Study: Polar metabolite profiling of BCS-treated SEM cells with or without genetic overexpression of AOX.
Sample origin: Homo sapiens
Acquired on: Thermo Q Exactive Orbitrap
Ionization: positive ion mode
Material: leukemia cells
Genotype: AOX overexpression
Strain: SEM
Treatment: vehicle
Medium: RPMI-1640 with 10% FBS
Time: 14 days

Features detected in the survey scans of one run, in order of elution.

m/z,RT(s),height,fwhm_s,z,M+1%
148.097,416,2.6e5,18,-,-
214.032,416,1.3e5,33,-,-
184.108,416,7.0e4,44,-,-
247.042,416,5.4e4,29,-,-
202.118,416,5.0e4,33,-,-
210.100,416,4.7e4,65,-,-
202.016,416,3.7e4,39,-,-
300.068,418,1.3e5,15,-,-
124.024,418,1.1e5,27,-,-
261.120,418,4.5e4,26,-,-
397.143,418,3.7e4,12,-,-
203.138,419,5.0e5,18,1,10
214.143,419,4.0e5,14,1,11
130.086,419,2.0e5,20,-,-
112.099,419,4.0e4,15,-,-
358.195,419,3.8e4,12,-,-
168.065,419,3.5e4,20,-,-
457.302,421,6.2e4,119,-,-
299.111,421,5.1e4,42,-,-
252.122,421,3.7e4,21,-,-
120.069,421,3.5e4,9,-,-
444.377,422,1.6e5,115,-,-
440.941,422,1.1e5,72,-,-
174.204,422,1.0e5,173,-,-
166.122,422,6.0e4,9,-,-
120.061,422,3.9e4,14,-,-
374.985,424,6.6e4,30,-,-
174.997,424,6.5e4,20,-,-
416.001,424,3.8e4,35,-,-
85.028,424,3.8e4,14,-,-
232.042,425,2.1e5,29,-,-
367.091,425,1.5e5,24,-,-
103.039,425,1.1e5,23,-,-
162.997,425,8.6e4,15,-,-
157.133,425,8.2e4,50,-,-
166.051,425,7.4e4,35,-,-
162.008,425,6.6e4,30,-,-
234.982,425,6.5e4,14,-,-
309.039,425,6.3e4,47,-,-
380.993,425,5.7e4,17,-,-
224.039,425,5.1e4,15,-,-
243.964,425,3.8e4,11,-,-
89.107,425,3.7e4,35,-,-
185.092,427,5.8e5,87,1,8
181.028,427,4.9e5,30,-,-
140.002,427,3.1e5,29,-,-
206.077,427,1.4e5,30,-,-
222.054,427,1.2e5,33,-,-
721.500,427,1.2e5,83,-,-
146.165,427,8.8e4,23,-,-
183.061,427,6.7e4,23,-,-
142.035,427,6.0e4,27,-,-
184.144,427,6.0e4,8,-,-
199.001,427,6.0e4,24,-,-
120.070,427,3.7e4,6,-,-
241.079,428,2.0e5,8,-,-
461.357,428,1.1e5,97,1,31
246.074,428,7.0e4,47,-,-
132.095,428,5.8e4,11,-,-
114.127,428,4.7e4,14,-,-
125.107,428,4.5e4,30,-,-
234.076,430,5.9e5,87,-,-
159.185,430,2.1e5,152,-,-
299.083,430,1.6e5,12,-,-
413.139,430,1.4e5,10,-,-
204.043,430,1.3e5,18,-,-
230.113,430,1.2e5,13,-,-
267.108,430,8.3e4,7,-,-
198.087,430,7.3e4,7,-,-
806.934,430,6.6e4,7,-,-
98.975,430,5.2e4,14,-,-
426.940,430,5.0e4,7,-,-
263.041,430,4.7e4,42,-,-
219.097,431,5.4e5,10,-,-
189.087,431,4.5e5,9,-,-
776.958,431,3.5e5,9,1,34
754.976,431,2.0e5,7,1,37
280.089,431,1.6e5,6,-,-
600.072,431,1.4e5,10,-,-
653.099,431,1.0e5,7,-,-
792.931,431,9.2e4,9,-,-
433.136,431,9.1e4,7,-,-
188.055,431,9.1e4,6,-,-
144.065,431,8.8e4,25,-,-
201.087,431,8.6e4,12,-,-
429.999,431,8.2e4,6,-,-
601.332,431,8.0e4,9,-,-
228.097,431,7.5e4,9,-,-
213.087,431,7.5e4,12,-,-
126.055,431,7.1e4,21,-,-
279.057,431,7.1e4,7,-,-
155.081,431,5.9e4,51,-,-
175.090,431,5.5e4,90,-,-
287.086,431,5.4e4,7,-,-
202.107,431,4.5e4,15,-,-
261.143,433,5.3e5,12,-,-
139.050,433,3.8e5,10,-,-
191.102,433,3.7e5,10,-,-
256.092,433,3.7e5,9,-,-
187.107,433,3.2e5,10,-,-
